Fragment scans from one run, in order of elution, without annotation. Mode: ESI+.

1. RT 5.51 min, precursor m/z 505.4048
{"msms": [[59.063, 100], [81.071, 5], [455.438, 14], [470.377, 20], [487.415, 11]]}

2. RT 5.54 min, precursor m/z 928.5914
{"msms": [[651.534, 100], [911.566, 16], [928.587, 27]]}

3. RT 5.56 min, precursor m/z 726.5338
{"msms": [[146.981, 5], [184.073, 17], [521.460, 15], [537.486, 100], [543.438, 57], [543.495, 5], [667.429, 66], [709.487, 7], [724.187, 4]]}

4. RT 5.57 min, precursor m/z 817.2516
{"msms": [[184.073, 23], [313.274, 89], [314.277, 60], [339.291, 28], [340.294, 24], [363.292, 30], [364.290, 29], [389.305, 62], [390.310, 71], [626.514, 5], [626.538, 4], [627.524, 9], [628.532, 34], [730.542, 81], [757.556, 5], [758.565, 8], [759.567, 33], [764.527, 4], [782.540, 33], [799.536, 6], [800.549, 100], [817.255, 10]]}

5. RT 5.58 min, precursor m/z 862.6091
{"msms": [[184.073, 10], [585.521, 20], [602.522, 5], [804.553, 100], [845.550, 8], [854.583, 2], [862.599, 62]]}

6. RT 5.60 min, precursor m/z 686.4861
{"msms": [[113.135, 1], [149.022, 18], [167.031, 3], [205.087, 6], [261.147, 2], [279.159, 18], [313.266, 2], [391.283, 52], [408.316, 2], [481.473, 1], [503.446, 2], [545.455, 37], [627.443, 11], [686.493, 100]]}

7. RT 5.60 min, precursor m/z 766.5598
{"msms": [[184.073, 3], [311.258, 12], [313.273, 98], [339.289, 100], [341.304, 19], [577.518, 8], [625.519, 7], [708.557, 3], [713.510, 4], [730.547, 3], [731.525, 15], [748.525, 8], [749.526, 52], [766.550, 78]]}

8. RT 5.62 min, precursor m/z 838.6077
{"msms": [[184.073, 11], [653.543, 5], [780.554, 100], [838.605, 22]]}

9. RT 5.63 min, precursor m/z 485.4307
{"msms": [[59.063, 21], [198.070, 2], [436.381, 3], [450.404, 13], [450.438, 11], [468.455, 10], [485.430, 100]]}

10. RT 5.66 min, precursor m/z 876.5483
{"msms": [[184.074, 2], [313.270, 1], [339.289, 3], [389.305, 3], [390.306, 2], [577.513, 3], [599.503, 12], [603.551, 1], [614.535, 1], [615.535, 1], [616.527, 2], [671.514, 1], [693.486, 11], [793.561, 1], [817.481, 9], [817.539, 1], [818.542, 1], [818.586, 2], [858.555, 1], [859.521, 1], [873.741, 1], [876.552, 100]]}

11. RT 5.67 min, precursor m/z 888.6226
{"msms": [[184.073, 9], [611.539, 29], [830.570, 100], [871.571, 9], [888.618, 25]]}

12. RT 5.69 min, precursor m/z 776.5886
{"msms": [[184.074, 17], [339.290, 30], [340.292, 29], [591.527, 3], [718.538, 100]]}

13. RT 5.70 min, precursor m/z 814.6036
{"msms": [[184.074, 17], [625.520, 2], [756.555, 100], [814.594, 66]]}

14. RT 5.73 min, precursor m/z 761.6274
{"msms": [[184.073, 27], [703.575, 100], [761.625, 13]]}

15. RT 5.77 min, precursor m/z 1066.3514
{"msms": [[184.073, 20], [542.488, 5], [666.483, 13], [667.489, 6], [703.571, 100], [704.576, 54], [705.581, 7], [725.557, 66], [726.559, 38], [727.562, 4], [1066.348, 37]]}

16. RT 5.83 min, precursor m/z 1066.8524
{"msms": [[184.073, 16], [542.492, 3], [666.481, 7], [703.574, 100], [704.582, 17], [705.584, 6], [706.539, 16], [707.531, 3], [725.558, 62], [726.556, 10], [727.568, 3], [728.522, 10], [1066.851, 11]]}

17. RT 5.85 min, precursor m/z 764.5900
{"msms": [[184.074, 17], [577.520, 5], [578.522, 6], [579.528, 28], [623.505, 22], [706.540, 100]]}

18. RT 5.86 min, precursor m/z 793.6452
{"msms": [[184.073, 27], [337.276, 5], [338.280, 4], [339.288, 12], [340.295, 13], [341.308, 2], [342.310, 3], [604.539, 3], [652.539, 4], [706.536, 100], [707.548, 3], [740.530, 4], [758.533, 3], [775.545, 3], [776.541, 6], [776.567, 2]]}

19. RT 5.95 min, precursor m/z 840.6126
{"msms": [[184.072, 12], [651.530, 2], [653.542, 4], [654.542, 1], [655.551, 11], [655.593, 2], [696.473, 1], [755.525, 2], [755.560, 2], [782.567, 28], [822.608, 1], [822.648, 1], [837.949, 1], [840.606, 100]]}

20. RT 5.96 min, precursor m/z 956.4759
{"msms": [[88.113, 7], [616.279, 2], [616.299, 3], [627.533, 14], [628.529, 6], [679.574, 25], [732.564, 2], [754.524, 9], [869.389, 3], [912.593, 5], [939.617, 1], [956.482, 100]]}

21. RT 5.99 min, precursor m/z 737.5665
{"msms": [[184.072, 12], [185.075, 3], [186.078, 2], [187.079, 1], [188.083, 1], [549.487, 1], [551.508, 1], [552.500, 11], [554.487, 1], [597.506, 1], [720.573, 1], [737.577, 100]]}

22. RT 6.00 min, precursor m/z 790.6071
{"msms": [[184.073, 15], [605.540, 10], [649.517, 9], [732.552, 100]]}

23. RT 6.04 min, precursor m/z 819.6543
{"msms": [[184.073, 16], [732.555, 100], [760.567, 4], [761.575, 20], [806.560, 2]]}

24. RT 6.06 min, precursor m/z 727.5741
{"msms": [[146.979, 1], [184.075, 2], [544.502, 8], [586.488, 11], [587.486, 1], [668.496, 19], [717.588, 1], [723.610, 1], [727.565, 100]]}

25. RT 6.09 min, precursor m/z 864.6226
{"msms": [[184.072, 12], [522.526, 4], [540.535, 9], [587.544, 3], [679.562, 35], [723.532, 6], [782.567, 5], [806.566, 100]]}

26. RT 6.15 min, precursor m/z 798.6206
{"msms": [[184.073, 11], [185.078, 1], [327.299, 1], [341.297, 1], [361.277, 1], [392.295, 1], [599.497, 2], [613.525, 20], [657.539, 1], [657.575, 1], [739.441, 1], [781.547, 1], [782.560, 1], [783.588, 1], [796.070, 1], [798.609, 100]]}

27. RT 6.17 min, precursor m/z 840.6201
{"msms": [[184.073, 9], [653.549, 12], [654.551, 20], [655.558, 100], [699.530, 3], [782.570, 76]]}

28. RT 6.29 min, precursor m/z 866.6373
{"msms": [[184.074, 13], [606.554, 3], [681.568, 9], [808.585, 100], [866.629, 49]]}

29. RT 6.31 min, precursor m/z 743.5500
{"msms": [[184.073, 8], [313.276, 2], [314.277, 4], [315.278, 4], [600.509, 22], [601.512, 16], [602.514, 84], [743.542, 100]]}

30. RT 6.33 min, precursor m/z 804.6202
{"msms": [[184.073, 15], [746.570, 100], [804.616, 32]]}

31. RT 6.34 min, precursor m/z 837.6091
{"msms": [[184.073, 9], [185.077, 3], [186.077, 2], [651.533, 6], [652.538, 59], [653.551, 34], [837.605, 100]]}

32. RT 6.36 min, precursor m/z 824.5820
{"msms": [[184.073, 7], [185.077, 1], [293.225, 1], [311.238, 1], [600.499, 1], [625.519, 4], [639.567, 11], [683.561, 20], [766.570, 20], [824.591, 100]]}

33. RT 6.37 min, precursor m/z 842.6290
{"msms": [[184.073, 17], [655.562, 2], [656.568, 3], [657.572, 16], [784.584, 65], [842.625, 100]]}

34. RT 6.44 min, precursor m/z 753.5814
{"msms": [[184.073, 5], [419.270, 3], [478.256, 6], [478.329, 96], [479.327, 15], [551.501, 18], [552.490, 4], [552.518, 3], [570.519, 45], [579.521, 5], [579.548, 9], [580.538, 15], [581.539, 100], [612.510, 23], [613.499, 3], [613.526, 13], [625.419, 16], [625.930, 11], [640.283, 7], [694.508, 74], [713.438, 11], [734.566, 10]]}

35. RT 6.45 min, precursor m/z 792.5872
{"msms": [[184.073, 19], [605.549, 4], [606.555, 6], [607.558, 29], [651.534, 100], [652.538, 3], [734.571, 58]]}

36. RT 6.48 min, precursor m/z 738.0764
{"msms": [[124.999, 3], [184.073, 100], [185.077, 48], [186.077, 45], [187.080, 9], [597.523, 12]]}

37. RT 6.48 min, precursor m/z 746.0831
{"msms": [[124.999, 3], [184.073, 100], [185.077, 16], [186.078, 5], [573.483, 3], [584.556, 2], [605.529, 2], [697.476, 3], [698.491, 4], [734.568, 29], [735.571, 33], [736.579, 4]]}

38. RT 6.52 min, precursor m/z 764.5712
{"msms": [[184.073, 13], [185.076, 6], [186.078, 7], [579.534, 100], [623.504, 3], [706.573, 3]]}

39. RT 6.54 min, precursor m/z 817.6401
{"msms": [[184.073, 17], [630.551, 6], [631.563, 11], [632.565, 100], [634.529, 4], [676.533, 9], [677.535, 2], [734.565, 35], [758.521, 14], [760.584, 48]]}

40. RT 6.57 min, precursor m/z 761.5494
{"msms": [[86.098, 5], [125.000, 10], [184.073, 100], [184.857, 7], [184.961, 6], [185.075, 42], [496.340, 3], [497.343, 4], [505.345, 2], [523.355, 3], [578.519, 3], [759.158, 26]]}

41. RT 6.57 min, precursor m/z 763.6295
{"msms": [[125.000, 4], [184.073, 100], [185.076, 53], [186.078, 41], [187.081, 6], [578.519, 5], [579.534, 2], [761.156, 6]]}

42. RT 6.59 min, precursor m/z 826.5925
{"msms": [[184.072, 3], [313.250, 1], [341.295, 1], [361.269, 1], [461.333, 1], [502.297, 1], [583.491, 1], [584.529, 1], [627.532, 10], [641.550, 13], [641.584, 4], [653.540, 1], [685.573, 19], [725.535, 7], [766.478, 2], [766.581, 2], [768.582, 8], [808.678, 1], [826.591, 100]]}

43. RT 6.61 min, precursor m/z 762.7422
{"msms": [[86.097, 3], [125.000, 7], [184.073, 100], [185.075, 56], [186.077, 30], [577.519, 4], [760.156, 10]]}

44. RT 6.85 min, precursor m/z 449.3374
{"msms": [[59.063, 62], [449.335, 100]]}

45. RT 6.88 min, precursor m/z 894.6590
{"msms": [[184.073, 15], [836.613, 86], [894.659, 100]]}

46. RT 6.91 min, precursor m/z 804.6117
{"msms": [[184.073, 13], [619.564, 3], [746.604, 100]]}

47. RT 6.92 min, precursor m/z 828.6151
{"msms": [[184.073, 6], [185.077, 1], [297.257, 1], [315.272, 2], [603.527, 2], [604.535, 9], [627.534, 1], [628.539, 4], [629.545, 6], [643.569, 9], [687.590, 21], [688.594, 1], [741.469, 1], [768.564, 2], [769.553, 5], [770.597, 13], [810.655, 1], [828.612, 100]]}

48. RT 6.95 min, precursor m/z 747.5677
{"msms": [[86.098, 3], [125.000, 7], [184.073, 100], [185.076, 45], [509.381, 2], [604.536, 4], [605.539, 3], [606.545, 16], [745.223, 11]]}

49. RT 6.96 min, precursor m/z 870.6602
{"msms": [[184.073, 17], [685.602, 5], [812.616, 98], [870.659, 100]]}

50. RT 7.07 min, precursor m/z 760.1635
{"msms": [[184.073, 100], [185.076, 14], [742.632, 4]]}

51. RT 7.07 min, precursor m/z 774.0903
{"msms": [[124.999, 3], [184.073, 100], [185.076, 21], [186.080, 4], [491.258, 3], [612.585, 2], [631.558, 2], [632.561, 5], [633.532, 7], [633.563, 6], [731.502, 25], [762.601, 14], [763.603, 10], [772.127, 2], [774.098, 4]]}

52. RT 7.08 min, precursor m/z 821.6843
{"msms": [[184.073, 17], [185.076, 2], [680.568, 17], [762.596, 9], [763.605, 100]]}

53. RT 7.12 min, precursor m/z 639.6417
{"msms": [[88.113, 32], [264.268, 5], [282.277, 1], [524.476, 22], [534.519, 14], [535.527, 1], [537.542, 1], [552.534, 7], [604.512, 3], [621.565, 2], [622.449, 1], [622.581, 1], [639.639, 100]]}

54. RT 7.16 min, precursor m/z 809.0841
{"msms": [[184.073, 27], [185.077, 3], [580.552, 3], [581.515, 2], [612.541, 3], [624.507, 4], [655.545, 2], [655.577, 2], [667.553, 11], [667.590, 2], [668.567, 100], [722.584, 3], [750.572, 11], [774.617, 4], [788.608, 11], [789.619, 8], [796.624, 4], [809.093, 10]]}

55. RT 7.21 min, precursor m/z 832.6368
{"msms": [[184.073, 11], [465.346, 1], [605.554, 3], [650.583, 5], [652.620, 1], [691.614, 1], [774.590, 14], [788.611, 1], [814.662, 1], [832.642, 100]]}

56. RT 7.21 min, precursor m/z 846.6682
{"msms": [[184.074, 10], [788.616, 100], [846.667, 24]]}

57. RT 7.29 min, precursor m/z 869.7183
{"msms": [[184.074, 15], [655.569, 3], [683.601, 4], [684.598, 48], [811.670, 100]]}

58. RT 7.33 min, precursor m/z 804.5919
{"msms": [[184.072, 25], [185.076, 4], [361.272, 18], [387.288, 9], [390.276, 10], [413.265, 3], [414.267, 3], [415.319, 22], [418.309, 4], [441.335, 4], [444.322, 14], [605.549, 39], [619.565, 8], [663.570, 21], [746.599, 100], [786.578, 2]]}

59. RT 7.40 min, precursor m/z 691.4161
{"msms": [[301.142, 31], [413.264, 100], [576.501, 6], [691.415, 32]]}

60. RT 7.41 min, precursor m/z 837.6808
{"msms": [[184.072, 100], [185.078, 6], [468.291, 7], [651.529, 8], [652.533, 94], [653.557, 33], [654.586, 19], [654.620, 5], [749.653, 5], [750.621, 26], [777.578, 6], [778.530, 12], [778.560, 15], [778.592, 18], [778.630, 7], [779.573, 18]]}

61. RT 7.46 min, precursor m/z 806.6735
{"msms": [[184.073, 14], [390.277, 8], [393.294, 4], [413.308, 4], [414.310, 7], [415.312, 5], [417.337, 21], [621.575, 2], [665.588, 28], [748.620, 100]]}

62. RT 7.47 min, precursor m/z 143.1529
{"msms": [[59.062, 14], [60.048, 1], [84.082, 6], [101.109, 11], [102.091, 2], [143.154, 100]]}

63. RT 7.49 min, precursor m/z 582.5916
{"msms": [[59.063, 18], [123.123, 5], [254.288, 3], [265.254, 3], [300.292, 2], [301.140, 4], [302.135, 5], [302.144, 1], [303.147, 16], [304.144, 3], [304.161, 5], [467.409, 2], [515.463, 7], [529.531, 7], [533.480, 15], [547.515, 8], [547.583, 20], [564.455, 2], [564.493, 3], [565.539, 8], [565.570, 13], [582.589, 100]]}

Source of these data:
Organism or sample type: Mus musculus
Run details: treatment: BSA (control); method: QTOF positive mode; material: macrophages; genotype: RAGE knockout
Study: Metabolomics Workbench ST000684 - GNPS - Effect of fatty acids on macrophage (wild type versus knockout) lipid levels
